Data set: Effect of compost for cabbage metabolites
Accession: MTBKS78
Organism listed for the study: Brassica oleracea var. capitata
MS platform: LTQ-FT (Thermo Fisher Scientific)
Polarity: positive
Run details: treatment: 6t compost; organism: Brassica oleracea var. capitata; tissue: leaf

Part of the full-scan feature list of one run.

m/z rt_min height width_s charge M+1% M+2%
609.229 1.42 1.3e4 15 - - -
608.274 1.42 1.3e4 9 - - -
405.205 1.42 9.1e3 30 - - -
818.435 1.42 7.4e3 10 - - -
405.196 1.44 4.5e4 9 2 30 -
311.992 1.44 4.0e4 9 - - -
641.271 1.44 3.9e4 9 - - -
304.634 1.44 3.4e4 9 - - -
405.447 1.44 3.2e4 9 - - -
810.841 1.44 3.1e4 9 2 60 -
551.352 1.44 3.1e4 6 - - -
405.209 1.44 2.9e4 9 - - -
834.409 1.44 2.8e4 9 2 72 -
405.201 1.44 2.6e4 9 2 52 -
818.398 1.44 2.6e4 6 2 50 -
579.270 1.44 2.3e4 6 - - -
304.646 1.44 2.3e4 14 - - -
307.989 1.44 2.3e4 9 - - -
405.460 1.44 2.2e4 9 - - -
154.001 1.44 2.1e4 9 - - -
1080.221 1.44 1.9e4 8 3 125 -
570.827 1.44 1.8e4 12 - - -
1081.221 1.44 1.8e4 11 - - -
1102.616 1.44 1.7e4 13 - - -
405.451 1.44 1.6e4 9 - - -
309.986 1.44 1.6e4 5 - - -
203.096 1.44 1.5e4 16 - - -
306.980 1.44 1.5e4 18 - - -
1335.874 1.44 1.4e4 55 - - -
265.949 1.44 1.4e4 6 - - -
818.369 1.44 1.4e4 10 2 57 -
378.030 1.44 1.4e4 9 - - -
626.345 1.44 1.4e4 14 - - -
550.827 1.44 1.3e4 6 - - -
1120.731 1.44 1.3e4 24 - - -
308.977 1.44 1.2e4 16 1 33 -
153.998 1.44 1.2e4 10 - - -
305.143 1.44 1.2e4 38 - - -
550.852 1.44 1.1e4 18 - - -
154.997 1.44 1.1e4 9 - - -
